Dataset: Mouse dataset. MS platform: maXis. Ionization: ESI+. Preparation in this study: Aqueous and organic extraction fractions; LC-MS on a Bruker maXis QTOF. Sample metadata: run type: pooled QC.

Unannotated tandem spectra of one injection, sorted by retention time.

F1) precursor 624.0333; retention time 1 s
- 624.030 [22]
- 622.029 [1000]
- 558.016 [47]
- 541.003 [27]
- 540.006 [123]
- 477.988 [42]
- 455.988 [20]
- 415.972 [19]
- 413.979 [17]
- 393.970 [25]

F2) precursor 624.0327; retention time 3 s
- 624.032 [26]
- 622.029 [1000]
- 558.014 [50]
- 541.005 [30]
- 540.006 [137]
- 477.988 [57]
- 475.993 [31]
- 455.983 [30]
- 393.972 [33]
- 331.955 [25]

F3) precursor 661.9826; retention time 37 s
- 567.191 [161]
- 566.191 [675]
- 535.132 [144]
- 438.148 [161]
- 437.156 [1000]
- 388.729 [123]
- 357.135 [147]
- 335.084 [164]
- 293.086 [169]
- 177.039 [164]

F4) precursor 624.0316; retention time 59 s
- 624.033 [27]
- 622.028 [1000]
- 558.017 [43]
- 541.009 [27]
- 540.004 [142]
- 477.989 [48]
- 475.991 [31]
- 455.989 [18]
- 415.972 [19]
- 393.970 [38]

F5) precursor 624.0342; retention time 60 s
- 624.031 [36]
- 622.029 [1000]
- 558.016 [40]
- 540.005 [128]
- 477.989 [49]
- 475.993 [27]
- 455.988 [27]
- 413.976 [28]
- 393.967 [36]
- 351.960 [24]

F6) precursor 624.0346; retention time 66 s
- 624.030 [32]
- 622.029 [1000]
- 558.015 [56]
- 540.006 [147]
- 477.988 [54]
- 475.993 [39]
- 455.990 [28]
- 413.977 [27]
- 393.968 [27]
- 331.953 [23]

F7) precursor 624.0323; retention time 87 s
- 624.032 [33]
- 622.028 [1000]
- 558.017 [38]
- 541.010 [22]
- 540.005 [140]
- 477.988 [56]
- 475.993 [34]
- 455.985 [45]
- 415.970 [19]
- 393.968 [36]

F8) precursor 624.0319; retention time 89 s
- 624.032 [27]
- 622.029 [1000]
- 558.015 [51]
- 540.006 [137]
- 477.989 [54]
- 475.993 [43]
- 455.984 [28]
- 415.973 [25]
- 413.976 [29]
- 393.970 [29]

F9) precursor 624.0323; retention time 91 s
- 624.033 [25]
- 622.028 [1000]
- 558.014 [43]
- 540.005 [124]
- 477.989 [53]
- 475.995 [34]
- 455.987 [25]
- 415.971 [19]
- 413.975 [17]
- 393.968 [28]

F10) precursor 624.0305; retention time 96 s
- 624.033 [32]
- 622.028 [1000]
- 558.015 [49]
- 540.007 [138]
- 477.988 [62]
- 475.991 [38]
- 455.984 [28]
- 415.971 [16]
- 393.969 [38]
- 331.954 [22]

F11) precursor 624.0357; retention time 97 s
- 624.032 [33]
- 622.029 [1000]
- 558.015 [49]
- 540.005 [161]
- 477.990 [46]
- 475.992 [29]
- 455.986 [26]
- 413.979 [34]
- 393.970 [30]
- 351.961 [22]

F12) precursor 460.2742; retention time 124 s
- 337.222 [403]
- 242.154 [229]
- 227.174 [269]
- 214.151 [1000]
- 199.136 [368]
- 197.126 [857]
- 196.142 [514]
- 157.061 [266]
- 145.061 [223]
- 129.062 [495]

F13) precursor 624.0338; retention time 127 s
- 624.031 [28]
- 622.029 [1000]
- 558.018 [51]
- 540.004 [142]
- 477.988 [51]
- 475.993 [35]
- 455.985 [35]
- 415.974 [25]
- 413.975 [31]
- 393.968 [41]

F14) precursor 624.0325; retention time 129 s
- 624.033 [28]
- 622.029 [1000]
- 558.016 [46]
- 540.003 [133]
- 477.987 [47]
- 475.993 [33]
- 455.989 [37]
- 415.974 [27]
- 413.975 [21]
- 393.971 [42]

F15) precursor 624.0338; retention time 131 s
- 624.031 [36]
- 622.029 [1000]
- 558.014 [42]
- 541.008 [23]
- 540.003 [123]
- 477.990 [56]
- 475.993 [40]
- 455.987 [30]
- 415.970 [20]
- 393.971 [23]

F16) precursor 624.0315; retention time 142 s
- 624.034 [34]
- 622.029 [1000]
- 558.015 [38]
- 540.005 [133]
- 477.990 [56]
- 475.993 [27]
- 455.984 [20]
- 415.971 [18]
- 413.975 [20]
- 393.972 [34]

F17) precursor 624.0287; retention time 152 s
- 624.029 [31]
- 622.029 [1000]
- 558.016 [41]
- 541.011 [30]
- 540.005 [141]
- 477.988 [54]
- 475.993 [21]
- 455.981 [31]
- 413.976 [22]
- 393.970 [29]

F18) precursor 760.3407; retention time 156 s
- 760.337 [747]
- 460.234 [282]
- 343.200 [316]
- 326.172 [391]
- 308.165 [362]
- 213.084 [1000]
- 196.059 [279]
- 185.093 [620]
- 183.149 [503]
- 129.102 [415]

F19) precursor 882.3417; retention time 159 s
- 882.342 [1000]
- 777.305 [188]
- 634.253 [203]
- 477.204 [353]
- 476.196 [974]
- 407.157 [214]
- 285.129 [175]
- 284.123 [184]
- 227.100 [261]
- 116.070 [221]

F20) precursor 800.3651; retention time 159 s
- 429.204 [259]
- 328.184 [267]
- 301.151 [562]
- 284.122 [278]
- 259.087 [273]
- 229.117 [1000]
- 202.126 [252]
- 201.123 [688]
- 183.112 [239]
- 102.058 [376]

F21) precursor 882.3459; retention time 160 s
- 882.345 [1000]
- 648.246 [175]
- 633.251 [158]
- 477.196 [352]
- 476.198 [754]
- 407.152 [198]
- 399.145 [231]
- 227.103 [432]
- 207.113 [177]
- 199.108 [173]

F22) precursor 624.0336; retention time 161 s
- 624.030 [31]
- 622.028 [1000]
- 558.016 [52]
- 540.006 [124]
- 477.990 [37]
- 475.991 [29]
- 455.987 [20]
- 413.975 [29]
- 393.970 [27]
- 351.960 [19]

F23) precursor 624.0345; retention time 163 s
- 624.032 [27]
- 622.029 [1000]
- 558.014 [52]
- 541.008 [22]
- 540.006 [138]
- 477.989 [59]
- 475.993 [26]
- 455.986 [30]
- 413.976 [23]
- 393.969 [36]

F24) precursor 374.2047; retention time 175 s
- 289.076 [202]
- 275.209 [467]
- 257.188 [190]
- 243.085 [205]
- 229.150 [219]
- 173.128 [349]
- 159.074 [202]
- 146.061 [715]
- 129.102 [1000]
- 104.054 [403]

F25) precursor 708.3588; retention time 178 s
- 571.309 [315]
- 471.242 [306]
- 442.230 [420]
- 308.162 [276]
- 240.134 [331]
- 217.086 [251]
- 187.070 [429]
- 185.089 [279]
- 183.147 [481]
- 129.101 [1000]

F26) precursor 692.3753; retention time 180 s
- 479.258 [470]
- 413.167 [494]
- 408.219 [580]
- 342.130 [979]
- 337.183 [436]
- 241.079 [639]
- 240.132 [1000]
- 213.086 [522]
- 169.097 [758]
- 141.103 [446]

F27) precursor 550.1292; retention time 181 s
- 378.066 [102]
- 251.092 [93]
- 250.095 [214]
- 223.099 [92]
- 213.095 [94]
- 173.074 [226]
- 137.068 [185]
- 136.061 [1000]
- 129.104 [167]
- 97.028 [136]

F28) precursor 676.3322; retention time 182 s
- 619.301 [452]
- 507.262 [598]
- 456.202 [514]
- 327.169 [411]
- 258.107 [626]
- 231.097 [978]
- 203.104 [807]
- 187.074 [499]
- 172.110 [480]
- 129.101 [1000]

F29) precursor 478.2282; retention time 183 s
- 260.103 [494]
- 217.080 [247]
- 201.119 [399]
- 189.087 [244]
- 177.034 [245]
- 173.128 [1000]
- 167.078 [237]
- 129.102 [242]
- 110.072 [271]
- 101.069 [285]

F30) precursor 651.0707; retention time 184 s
- 341.143 [418]
- 313.185 [397]
- 258.139 [334]
- 240.132 [397]
- 230.115 [390]
- 216.135 [418]
- 195.077 [324]
- 183.149 [434]
- 129.102 [1000]
- 101.072 [438]

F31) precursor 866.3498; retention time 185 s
- 866.356 [350]
- 829.057 [135]
- 730.344 [143]
- 461.202 [152]
- 460.196 [1000]
- 408.159 [142]
- 284.125 [143]
- 258.109 [136]
- 213.089 [148]
- 207.111 [295]

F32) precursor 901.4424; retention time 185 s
- 901.435 [1000]
- 876.373 [283]
- 792.894 [246]
- 589.221 [281]
- 483.228 [283]
- 464.719 [254]
- 359.160 [446]
- 292.112 [296]
- 231.096 [463]
- 203.101 [589]

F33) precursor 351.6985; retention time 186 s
- 255.143 [715]
- 175.118 [452]
- 159.112 [1000]
- 158.088 [301]
- 157.095 [425]
- 136.073 [325]
- 129.102 [258]
- 120.079 [581]
- 119.048 [319]
- 110.071 [367]

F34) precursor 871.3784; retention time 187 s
- 868.389 [438]
- 868.068 [750]
- 867.722 [636]
- 844.426 [547]
- 454.226 [535]
- 326.171 [376]
- 283.180 [386]
- 213.086 [1000]
- 185.089 [881]
- 129.101 [450]

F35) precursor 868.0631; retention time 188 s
- 868.059 [884]
- 843.419 [671]
- 454.232 [550]
- 326.172 [645]
- 283.180 [408]
- 213.086 [1000]
- 211.145 [438]
- 185.092 [579]
- 183.149 [437]
- 129.102 [509]

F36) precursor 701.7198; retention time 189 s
- 644.014 [298]
- 513.815 [317]
- 408.216 [339]
- 342.131 [737]
- 311.173 [309]
- 259.092 [295]
- 241.136 [383]
- 240.133 [1000]
- 213.087 [348]
- 195.077 [315]

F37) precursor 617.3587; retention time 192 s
- 617.357 [1000]
- 558.019 [176]
- 555.351 [163]
- 539.996 [218]
- 475.988 [153]
- 399.238 [180]
- 358.213 [175]
- 253.163 [165]
- 247.107 [216]
- 102.054 [171]

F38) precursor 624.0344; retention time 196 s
- 624.029 [23]
- 622.029 [1000]
- 558.015 [38]
- 540.005 [134]
- 477.985 [45]
- 475.995 [25]
- 455.990 [23]
- 415.976 [21]
- 413.976 [17]
- 393.968 [30]

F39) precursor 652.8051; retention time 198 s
- 652.803 [171]
- 544.204 [225]
- 531.267 [141]
- 344.128 [163]
- 276.154 [175]
- 258.147 [175]
- 244.130 [206]
- 226.119 [407]
- 213.086 [332]
- 129.102 [1000]

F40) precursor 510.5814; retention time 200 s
- 488.279 [566]
- 460.187 [309]
- 269.126 [447]
- 224.110 [296]
- 215.137 [309]
- 175.118 [474]
- 156.079 [316]
- 136.075 [1000]
- 110.071 [989]
- 102.057 [704]

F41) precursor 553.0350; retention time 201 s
- 316.111 [777]
- 286.104 [361]
- 240.137 [391]
- 227.065 [683]
- 189.086 [507]
- 187.069 [481]
- 171.074 [471]
- 159.073 [369]
- 143.117 [456]
- 129.101 [1000]

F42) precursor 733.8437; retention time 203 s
- 486.220 [177]
- 387.150 [655]
- 350.213 [183]
- 349.207 [342]
- 316.114 [1000]
- 288.120 [189]
- 258.107 [236]
- 248.160 [195]
- 245.072 [191]
- 227.065 [574]

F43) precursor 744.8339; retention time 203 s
- 744.836 [1000]
- 434.207 [163]
- 387.145 [256]
- 349.215 [188]
- 316.107 [421]
- 299.145 [191]
- 248.161 [169]
- 169.099 [179]
- 157.101 [153]
- 130.086 [163]

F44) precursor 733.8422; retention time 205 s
- 644.016 [288]
- 619.289 [215]
- 487.237 [209]
- 387.151 [562]
- 332.159 [206]
- 327.162 [254]
- 316.113 [1000]
- 245.077 [303]
- 243.132 [232]
- 199.105 [312]

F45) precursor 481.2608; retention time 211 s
- 481.259 [1000]
- 235.123 [77]
- 231.089 [59]
- 202.082 [60]
- 170.062 [60]
- 156.073 [73]
- 130.048 [60]
- 129.103 [60]
- 120.082 [71]
- 110.071 [131]

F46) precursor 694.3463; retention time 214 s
- 559.287 [327]
- 387.149 [619]
- 317.117 [457]
- 316.116 [718]
- 288.114 [640]
- 245.077 [353]
- 227.064 [1000]
- 199.070 [367]
- 143.116 [405]
- 129.100 [529]

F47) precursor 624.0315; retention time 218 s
- 624.033 [34]
- 622.029 [1000]
- 558.018 [43]
- 540.006 [160]
- 477.988 [55]
- 475.992 [34]
- 455.987 [31]
- 415.972 [20]
- 393.969 [31]
- 331.955 [26]

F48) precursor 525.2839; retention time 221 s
- 525.282 [1000]
- 229.123 [112]
- 201.121 [72]
- 183.147 [78]
- 175.118 [85]
- 136.075 [147]
- 132.103 [95]
- 129.103 [114]
- 120.076 [88]
- 110.071 [131]

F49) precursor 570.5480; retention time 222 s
- 274.102 [344]
- 244.132 [253]
- 226.117 [395]
- 215.139 [269]
- 200.136 [242]
- 187.140 [263]
- 186.127 [291]
- 183.145 [293]
- 130.086 [320]
- 129.100 [1000]

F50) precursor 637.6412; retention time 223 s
- 637.644 [321]
- 624.332 [236]
- 585.247 [235]
- 344.126 [258]
- 244.128 [364]
- 240.134 [237]
- 226.116 [437]
- 213.087 [296]
- 130.085 [212]
- 129.102 [1000]

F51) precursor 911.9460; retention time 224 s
- 911.948 [975]
- 486.219 [152]
- 387.150 [1000]
- 317.117 [190]
- 316.112 [946]
- 288.120 [176]
- 260.196 [93]
- 258.103 [104]
- 245.076 [203]
- 227.068 [230]

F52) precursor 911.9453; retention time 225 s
- 911.945 [645]
- 388.151 [145]
- 387.151 [713]
- 375.222 [133]
- 357.179 [109]
- 317.116 [139]
- 316.113 [1000]
- 288.118 [207]
- 245.077 [244]
- 227.066 [167]

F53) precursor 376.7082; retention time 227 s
- 300.113 [158]
- 235.119 [1000]
- 209.099 [234]
- 181.107 [167]
- 166.061 [228]
- 162.100 [159]
- 157.130 [205]
- 136.075 [255]
- 133.031 [152]
- 110.070 [409]

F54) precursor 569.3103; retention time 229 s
- 569.312 [1000]
- 341.198 [81]
- 245.076 [77]
- 243.129 [146]
- 207.106 [92]
- 195.079 [77]
- 183.151 [104]
- 175.115 [120]
- 129.102 [192]
- 110.069 [141]

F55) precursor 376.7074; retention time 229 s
- 306.151 [207]
- 235.118 [1000]
- 207.120 [257]
- 187.146 [184]
- 187.107 [195]
- 181.110 [199]
- 166.061 [384]
- 157.132 [383]
- 120.082 [205]
- 110.070 [363]

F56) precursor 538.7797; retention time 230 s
- 260.196 [139]
- 244.129 [194]
- 240.132 [221]
- 226.117 [191]
- 216.135 [106]
- 215.137 [174]
- 213.087 [176]
- 209.093 [129]
- 129.102 [1000]
- 102.056 [108]

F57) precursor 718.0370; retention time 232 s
- 718.040 [562]
- 391.189 [242]
- 260.196 [245]
- 244.129 [315]
- 226.116 [461]
- 216.140 [201]
- 213.089 [337]
- 209.096 [236]
- 147.114 [379]
- 129.102 [1000]

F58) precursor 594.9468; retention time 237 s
- 585.244 [166]
- 244.130 [279]
- 240.131 [315]
- 226.118 [415]
- 213.088 [498]
- 209.091 [217]
- 201.089 [149]
- 185.091 [173]
- 169.095 [177]
- 129.102 [1000]

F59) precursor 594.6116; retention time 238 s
- 470.230 [241]
- 344.128 [251]
- 244.129 [250]
- 235.113 [239]
- 226.118 [507]
- 215.141 [386]
- 214.087 [239]
- 213.084 [530]
- 209.094 [326]
- 129.102 [1000]

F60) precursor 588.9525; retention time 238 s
- 348.189 [291]
- 244.129 [538]
- 226.120 [288]
- 218.150 [345]
- 213.086 [369]
- 187.069 [288]
- 159.074 [600]
- 129.100 [1000]
- 120.080 [588]
- 102.057 [486]

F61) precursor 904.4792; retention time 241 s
- 904.478 [446]
- 506.228 [272]
- 471.303 [199]
- 470.299 [271]
- 442.302 [211]
- 436.192 [247]
- 435.187 [1000]
- 357.209 [300]
- 339.199 [213]
- 286.172 [288]

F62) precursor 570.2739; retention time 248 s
- 375.162 [305]
- 258.139 [265]
- 256.174 [246]
- 240.132 [292]
- 235.102 [254]
- 226.118 [422]
- 185.090 [407]
- 130.053 [263]
- 129.100 [1000]
- 120.079 [311]

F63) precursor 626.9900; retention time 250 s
- 625.028 [586]
- 624.032 [1000]
- 363.198 [328]
- 344.145 [294]
- 249.162 [380]
- 212.103 [359]
- 183.147 [479]
- 136.074 [685]
- 120.082 [325]
- 110.071 [385]

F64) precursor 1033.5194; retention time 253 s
- 1033.519 [539]
- 599.335 [1000]
- 581.330 [297]
- 528.301 [309]
- 506.215 [459]
- 500.313 [293]
- 436.195 [322]
- 435.189 [674]
- 397.205 [255]
- 326.178 [275]

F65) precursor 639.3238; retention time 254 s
- 452.218 [542]
- 313.153 [343]
- 311.138 [636]
- 235.107 [1000]
- 215.137 [455]
- 173.126 [369]
- 136.075 [357]
- 130.052 [357]
- 120.081 [444]
- 110.071 [343]

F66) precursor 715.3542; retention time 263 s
- 334.127 [319]
- 329.181 [349]
- 277.116 [306]
- 253.115 [298]
- 215.138 [416]
- 189.085 [298]
- 185.092 [300]
- 136.075 [1000]
- 129.097 [316]
- 120.078 [448]

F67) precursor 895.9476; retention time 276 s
- 802.438 [232]
- 689.363 [208]
- 650.337 [253]
- 649.831 [327]
- 494.231 [213]
- 475.220 [257]
- 398.165 [272]
- 380.146 [1000]
- 251.101 [562]
- 223.106 [589]

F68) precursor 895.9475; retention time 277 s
- 802.412 [290]
- 706.887 [252]
- 689.345 [266]
- 649.848 [246]
- 497.226 [252]
- 493.222 [407]
- 380.144 [1000]
- 252.110 [323]
- 251.102 [466]
- 223.108 [440]

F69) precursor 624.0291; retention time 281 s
- 624.036 [25]
- 622.029 [1000]
- 558.016 [40]
- 541.008 [25]
- 540.004 [133]
- 477.987 [56]
- 475.991 [42]
- 455.986 [35]
- 393.970 [42]
- 331.954 [25]

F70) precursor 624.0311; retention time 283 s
- 624.035 [34]
- 622.029 [1000]
- 558.020 [45]
- 541.010 [26]
- 540.005 [130]
- 477.989 [49]
- 475.993 [24]
- 455.984 [33]
- 415.973 [29]
- 393.971 [35]

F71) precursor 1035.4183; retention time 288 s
- 1035.423 [322]
- 756.336 [295]
- 644.259 [352]
- 643.256 [665]
- 573.220 [313]
- 572.218 [696]
- 501.185 [919]
- 388.099 [1000]
- 273.069 [283]
- 231.054 [299]

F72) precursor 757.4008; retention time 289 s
- 755.410 [526]
- 755.379 [409]
- 754.420 [666]
- 460.180 [373]
- 459.189 [390]
- 431.193 [526]
- 347.113 [488]
- 346.107 [1000]
- 312.172 [412]
- 289.082 [515]

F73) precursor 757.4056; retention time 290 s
- 757.414 [185]
- 755.412 [1000]
- 754.408 [975]
- 622.015 [185]
- 346.109 [223]
- 289.088 [219]
- 231.105 [200]
- 197.134 [210]
- 129.102 [164]
- 120.078 [200]

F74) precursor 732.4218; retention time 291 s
- 643.380 [398]
- 544.313 [373]
- 486.292 [781]
- 369.239 [293]
- 298.176 [627]
- 280.162 [801]
- 247.142 [471]
- 185.091 [1000]
- 167.080 [536]
- 136.073 [462]

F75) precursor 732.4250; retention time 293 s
- 643.378 [416]
- 486.290 [876]
- 397.247 [694]
- 300.194 [451]
- 298.174 [933]
- 280.161 [915]
- 270.180 [402]
- 185.166 [405]
- 185.090 [1000]
- 167.082 [469]

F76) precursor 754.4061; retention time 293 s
- 754.408 [1000]
- 736.398 [82]
- 695.298 [86]
- 628.339 [66]
- 538.289 [76]
- 373.191 [73]
- 315.172 [65]
- 183.115 [67]
- 130.050 [79]
- 129.100 [146]

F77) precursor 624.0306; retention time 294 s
- 624.034 [36]
- 622.029 [1000]
- 558.016 [43]
- 541.011 [19]
- 540.006 [120]
- 477.991 [60]
- 475.995 [42]
- 455.986 [23]
- 393.970 [35]
- 331.956 [23]

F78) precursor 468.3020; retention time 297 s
- 468.298 [324]
- 457.714 [171]
- 448.349 [337]
- 409.034 [175]
- 398.720 [205]
- 345.175 [179]
- 324.085 [171]
- 315.190 [175]
- 156.074 [1000]
- 129.099 [209]

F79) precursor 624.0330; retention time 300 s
- 624.030 [40]
- 622.028 [1000]
- 558.016 [54]
- 541.012 [23]
- 540.005 [141]
- 477.991 [67]
- 475.995 [38]
- 455.988 [31]
- 393.970 [33]
- 331.953 [24]

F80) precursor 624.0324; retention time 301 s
- 624.032 [28]
- 622.029 [1000]
- 558.016 [34]
- 540.005 [116]
- 477.987 [51]
- 475.992 [41]
- 455.985 [32]
- 413.974 [28]
- 393.969 [40]
- 331.954 [23]

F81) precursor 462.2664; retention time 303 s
- 451.083 [546]
- 395.831 [562]
- 388.116 [685]
- 368.691 [654]
- 341.046 [531]
- 208.144 [531]
- 187.080 [562]
- 145.100 [861]
- 120.079 [554]
- 102.054 [1000]

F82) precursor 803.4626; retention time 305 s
- 714.413 [432]
- 615.347 [410]
- 597.336 [564]
- 486.290 [986]
- 468.281 [385]
- 397.242 [711]
- 318.180 [418]
- 298.175 [1000]
- 280.163 [726]
- 185.091 [538]

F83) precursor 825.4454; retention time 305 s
- 825.447 [1000]
- 808.420 [16]
- 807.440 [16]
- 542.291 [15]
- 524.252 [16]
- 508.274 [32]
- 493.280 [20]
- 486.255 [16]
- 394.211 [20]
- 156.083 [18]

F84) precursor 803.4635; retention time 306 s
- 803.461 [342]
- 714.419 [355]
- 615.348 [525]
- 486.290 [1000]
- 397.245 [840]
- 314.148 [320]
- 298.176 [800]
- 280.166 [484]
- 171.111 [363]
- 120.081 [571]

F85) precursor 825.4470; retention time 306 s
- 825.445 [1000]
- 823.468 [26]
- 822.911 [35]
- 807.449 [31]
- 795.427 [30]
- 554.248 [34]
- 508.265 [24]
- 493.272 [41]
- 486.256 [26]
- 245.073 [25]

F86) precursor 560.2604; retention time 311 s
- 560.263 [1000]
- 558.239 [90]
- 557.751 [73]
- 557.247 [58]
- 541.226 [61]
- 524.247 [187]
- 522.231 [62]
- 518.229 [54]
- 506.230 [56]
- 477.367 [75]

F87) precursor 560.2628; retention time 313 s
- 560.259 [1000]
- 558.243 [303]
- 557.245 [92]
- 554.236 [91]
- 542.241 [85]
- 525.244 [94]
- 524.244 [81]
- 512.248 [98]
- 506.230 [91]
- 173.130 [137]

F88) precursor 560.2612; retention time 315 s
- 560.261 [884]
- 558.379 [80]
- 558.247 [1000]
- 525.243 [80]
- 523.223 [91]
- 522.232 [174]
- 506.222 [86]
- 504.215 [104]
- 335.242 [83]
- 159.093 [97]

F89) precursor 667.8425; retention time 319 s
- 622.031 [1000]
- 536.259 [233]
- 398.160 [277]
- 270.110 [222]
- 251.100 [382]
- 233.151 [312]
- 223.109 [401]
- 201.119 [295]
- 129.103 [299]
- 110.072 [304]

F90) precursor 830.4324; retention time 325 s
- 558.267 [337]
- 457.222 [281]
- 400.221 [315]
- 396.228 [274]
- 229.118 [277]
- 215.135 [289]
- 205.118 [439]
- 201.124 [723]
- 173.126 [1000]
- 129.101 [335]

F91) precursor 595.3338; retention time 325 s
- 593.324 [769]
- 555.246 [437]
- 554.241 [903]
- 498.368 [807]
- 497.368 [569]
- 469.250 [485]
- 468.247 [387]
- 344.172 [1000]
- 343.169 [390]
- 159.094 [433]

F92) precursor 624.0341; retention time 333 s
- 624.032 [26]
- 622.029 [1000]
- 558.015 [46]
- 541.009 [23]
- 540.004 [153]
- 477.987 [41]
- 475.995 [22]
- 455.986 [36]
- 413.977 [25]
- 393.969 [23]

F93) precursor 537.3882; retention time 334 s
- 537.382 [578]
- 522.281 [166]
- 520.264 [272]
- 519.386 [173]
- 484.243 [166]
- 483.364 [182]
- 464.188 [212]
- 447.231 [286]
- 412.253 [206]
- 148.004 [1000]

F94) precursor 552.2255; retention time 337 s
- 552.230 [1000]
- 537.232 [221]
- 536.919 [214]
- 536.235 [362]
- 518.227 [216]
- 511.305 [241]
- 453.121 [187]
- 187.147 [235]
- 130.067 [230]
- 129.101 [257]

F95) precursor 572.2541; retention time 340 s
- 572.255 [1000]
- 556.239 [316]
- 555.250 [285]
- 554.242 [799]
- 536.239 [171]
- 473.318 [172]
- 453.312 [178]
- 240.134 [187]
- 126.021 [192]
- 120.080 [212]

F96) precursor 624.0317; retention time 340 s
- 624.032 [21]
- 622.029 [1000]
- 558.018 [46]
- 540.006 [123]
- 477.988 [49]
- 475.993 [28]
- 455.987 [35]
- 415.972 [18]
- 413.976 [21]
- 393.970 [41]

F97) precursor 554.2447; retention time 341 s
- 554.245 [1000]
- 552.399 [22]
- 538.238 [30]
- 537.230 [64]
- 536.232 [142]
- 520.234 [16]
- 518.228 [22]
- 511.295 [18]
- 502.239 [17]
- 500.210 [33]

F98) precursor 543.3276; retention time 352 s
- 543.326 [1000]
- 541.316 [107]
- 526.326 [147]
- 525.329 [110]
- 524.245 [123]
- 477.232 [110]
- 304.216 [106]
- 201.158 [120]
- 162.105 [114]
- 120.081 [110]

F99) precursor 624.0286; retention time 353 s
- 624.032 [27]
- 622.029 [1000]
- 558.013 [57]
- 541.009 [24]
- 540.006 [136]
- 477.986 [58]
- 475.991 [33]
- 455.989 [25]
- 393.973 [28]
- 351.961 [21]

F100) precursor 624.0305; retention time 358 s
- 624.031 [21]
- 622.030 [1000]
- 558.015 [38]
- 540.004 [127]
- 477.988 [51]
- 475.991 [34]
- 455.985 [26]
- 415.971 [26]
- 413.975 [20]
- 393.973 [35]

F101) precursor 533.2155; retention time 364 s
- 533.209 [259]
- 530.343 [191]
- 447.245 [190]
- 435.250 [299]
- 417.238 [604]
- 413.272 [396]
- 399.223 [177]
- 213.160 [240]
- 187.146 [193]
- 142.938 [1000]

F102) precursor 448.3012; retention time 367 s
- 448.303 [1000]
- 411.219 [56]
- 359.240 [67]
- 342.120 [54]
- 328.899 [58]
- 227.142 [51]
- 226.147 [59]
- 180.007 [52]
- 149.060 [50]
- 105.073 [73]

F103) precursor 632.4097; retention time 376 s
- 632.405 [380]
- 465.252 [333]
- 447.236 [512]
- 433.278 [344]
- 431.275 [690]
- 430.232 [274]
- 429.236 [331]
- 373.273 [328]
- 355.262 [1000]
- 337.244 [280]

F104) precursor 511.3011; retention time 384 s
- 511.301 [1000]
- 474.264 [106]
- 467.326 [89]
- 455.723 [91]
- 450.275 [85]
- 447.243 [81]
- 441.263 [111]
- 414.266 [116]
- 413.272 [155]
- 394.850 [82]

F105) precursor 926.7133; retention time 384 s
- 926.710 [1000]
- 911.416 [69]
- 538.252 [79]
- 504.278 [93]
- 463.257 [180]
- 462.267 [201]
- 392.205 [69]
- 356.266 [97]
- 355.265 [77]
- 129.099 [159]

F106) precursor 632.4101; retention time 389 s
- 632.414 [1000]
- 623.414 [174]
- 538.254 [285]
- 465.258 [211]
- 448.245 [227]
- 447.239 [340]
- 429.232 [417]
- 373.276 [194]
- 355.262 [531]
- 195.132 [202]

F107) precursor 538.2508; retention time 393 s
- 538.249 [1000]
- 520.236 [226]
- 503.236 [83]
- 502.226 [123]
- 501.745 [101]
- 496.304 [80]
- 495.305 [112]
- 466.255 [93]
- 447.239 [137]
- 429.232 [79]

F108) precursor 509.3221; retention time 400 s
- 509.322 [1000]
- 507.297 [135]
- 476.250 [135]
- 465.250 [384]
- 463.246 [179]
- 447.241 [156]
- 414.273 [239]
- 413.265 [241]
- 410.485 [138]
- 184.075 [186]

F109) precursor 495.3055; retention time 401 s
- 495.303 [1000]
- 465.383 [471]
- 456.365 [333]
- 447.867 [437]
- 447.241 [427]
- 438.860 [516]
- 438.359 [765]
- 411.338 [326]
- 394.313 [613]
- 233.194 [937]

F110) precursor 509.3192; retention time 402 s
- 509.320 [1000]
- 471.344 [197]
- 467.319 [195]
- 463.227 [217]
- 449.767 [180]
- 435.226 [180]
- 413.268 [269]
- 402.808 [190]
- 236.166 [175]
- 161.131 [244]

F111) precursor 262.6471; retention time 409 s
- 233.129 [494]
- 224.123 [955]
- 215.118 [592]
- 206.112 [1000]
- 197.107 [551]
- 185.044 [323]
- 183.078 [336]
- 143.066 [286]
- 105.071 [290]
- 97.967 [268]

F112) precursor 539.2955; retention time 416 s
- 539.298 [1000]
- 520.243 [147]
- 497.330 [275]
- 495.303 [203]
- 465.261 [137]
- 447.238 [154]
- 429.227 [218]
- 356.252 [116]
- 184.072 [199]
- 148.001 [124]

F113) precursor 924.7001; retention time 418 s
- 924.704 [1000]
- 923.024 [90]
- 921.998 [157]
- 827.705 [92]
- 652.274 [91]
- 483.320 [89]
- 344.192 [114]
- 217.133 [92]
- 187.108 [106]
- 120.078 [100]

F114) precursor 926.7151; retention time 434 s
- 926.720 [1000]
- 839.640 [56]
- 226.074 [72]
- 217.135 [58]
- 201.121 [110]
- 159.093 [71]
- 129.099 [87]
- 121.084 [74]
- 120.081 [69]
- 112.065 [59]

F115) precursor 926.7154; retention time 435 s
- 926.713 [1000]
- 908.707 [38]
- 890.709 [24]
- 840.430 [23]
- 346.182 [20]
- 260.117 [20]
- 226.959 [21]
- 129.100 [23]
- 120.082 [24]
- 110.069 [26]

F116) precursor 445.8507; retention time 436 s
- 429.298 [507]
- 340.062 [550]
- 327.172 [493]
- 310.163 [550]
- 308.983 [507]
- 268.197 [493]
- 253.192 [521]
- 225.164 [493]
- 201.025 [514]
- 157.098 [1000]

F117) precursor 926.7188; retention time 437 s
- 926.717 [1000]
- 924.704 [76]
- 773.938 [51]
- 259.097 [68]
- 183.147 [47]
- 173.124 [50]
- 159.095 [81]
- 138.055 [49]
- 137.088 [49]
- 129.100 [58]

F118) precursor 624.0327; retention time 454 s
- 622.029 [1000]
- 558.019 [37]
- 540.005 [142]
- 477.988 [52]
- 475.993 [32]
- 457.987 [27]
- 455.988 [31]
- 413.979 [23]
- 393.969 [37]
- 331.950 [31]
